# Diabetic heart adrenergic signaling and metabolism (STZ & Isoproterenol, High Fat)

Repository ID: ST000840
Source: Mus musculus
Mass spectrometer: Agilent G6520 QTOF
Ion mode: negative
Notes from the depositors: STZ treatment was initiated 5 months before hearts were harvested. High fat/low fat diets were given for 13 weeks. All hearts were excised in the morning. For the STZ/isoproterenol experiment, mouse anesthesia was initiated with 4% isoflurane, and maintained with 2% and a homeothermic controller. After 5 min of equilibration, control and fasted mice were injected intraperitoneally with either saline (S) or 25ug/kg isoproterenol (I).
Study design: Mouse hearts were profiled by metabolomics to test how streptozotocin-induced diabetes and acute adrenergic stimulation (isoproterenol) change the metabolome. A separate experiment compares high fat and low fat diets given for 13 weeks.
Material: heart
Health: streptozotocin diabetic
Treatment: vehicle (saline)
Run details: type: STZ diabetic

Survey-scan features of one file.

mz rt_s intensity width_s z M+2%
198.947 1574 2.4e3 334 - -
314.894 1574 1.1e3 17 - -
293.881 1575 1.3e3 68 - -
311.897 1575 1.1e3 61 - -
330.902 1576 1.0e3 19 - -
338.882 1577 1.1e3 7 - -
766.090 1577 1.1e3 12 - -
398.852 1581 9.2e2 19 - -
370.857 1583 7.8e2 13 - -
314.896 1585 1.1e3 47 - -
372.958 1585 7.9e2 29 - -
382.536 1586 8.1e2 19 - -
191.014 1588 1.2e3 14 - -
196.897 1589 1.8e3 122 - -
744.063 1589 1.1e3 11 - -
447.990 1591 2.2e3 12 1 -
357.077 1591 7.8e2 27 - -
488.256 1594 8.6e2 10 - -
505.973 1595 2.9e3 25 1 -
191.013 1595 1.2e3 26 - -
332.850 1595 1.0e3 32 - -
402.181 1596 9.2e2 8 - -
663.326 1596 7.9e2 7 - -
432.251 1598 1.5e3 24 - -
274.869 1598 1.2e3 12 - -
617.328 1598 1.2e3 10 - -
503.265 1599 1.1e3 16 - -
592.308 1599 7.9e2 11 - -
459.288 1600 1.2e3 21 - -
663.346 1600 1.1e3 7 - -
682.339 1600 1.0e3 8 - -
707.342 1600 9.0e2 11 1 -
461.267 1601 1.9e3 47 - -
489.269 1601 1.3e3 48 - -
501.258 1601 9.4e2 26 - -
675.339 1601 8.7e2 13 - -
737.346 1601 8.4e2 11 1 100
689.347 1601 8.0e2 7 - -
527.265 1601 7.8e2 9 - -
288.900 1602 4.1e3 121 - -
607.359 1602 1.6e3 25 - -
287.902 1602 1.4e3 106 - -
619.325 1602 8.1e2 12 - -
233.916 1603 4.2e3 124 - -
661.348 1603 1.2e3 26 - -
753.355 1603 1.1e3 22 - -
473.271 1603 1.1e3 41 - -
463.260 1603 1.1e3 18 - -
663.332 1603 9.2e2 6 - -
817.408 1603 9.1e2 6 - -
268.893 1603 9.0e2 28 - -
515.269 1603 8.9e2 56 - -
655.332 1603 8.1e2 23 - -
701.353 1604 1.2e3 23 - -
700.359 1604 9.9e2 7 - -
697.334 1604 9.4e2 20 - -
529.277 1604 8.5e2 37 - -
656.330 1604 8.3e2 16 - -
447.262 1605 1.5e3 40 - -
258.979 1605 1.2e3 6 - -
488.267 1605 1.0e3 7 - -
645.337 1605 9.4e2 23 - -
380.894 1605 8.8e2 10 - -
689.337 1605 8.8e2 13 - -
715.344 1605 8.2e2 16 - -
711.344 1605 7.8e2 12 - -
487.267 1606 1.9e3 20 - -
581.348 1606 1.3e3 31 - -
601.310 1606 9.6e2 10 - -
729.350 1606 9.2e2 24 - -
671.325 1606 8.8e2 26 - -
713.342 1606 8.4e2 24 - -
665.324 1606 8.4e2 12 - -
433.282 1607 3.3e3 47 1 -
210.923 1607 2.9e3 107 - -
407.268 1607 2.1e3 24 - -
699.364 1607 1.5e3 20 - -
416.256 1607 1.4e3 45 - -
727.344 1607 1.2e3 25 - -
503.263 1607 1.2e3 18 - -
475.285 1607 1.2e3 38 - -
755.379 1607 9.2e2 11 - -
609.338 1607 8.1e2 7 - -
309.092 1607 7.8e2 28 - -
487.271 1608 2.3e3 22 1 -
390.242 1608 1.1e3 35 - -
337.886 1608 9.4e2 9 - -
709.336 1608 8.5e2 28 - -
449.276 1609 1.5e3 25 - -
643.340 1609 1.4e3 17 - -
242.168 1609 1.2e3 11 - -
735.344 1609 8.6e2 16 - -
289.900 1609 8.2e2 47 - -
1040.008 1609 8.2e2 62 - -
157.117 1610 1.6e3 15 - -
673.348 1610 1.3e3 26 1 -
435.266 1610 1.1e3 22 - -
635.304 1611 4.0e3 10 1 -
330.907 1611 9.9e2 7 - -
459.294 1612 1.0e3 16 - -
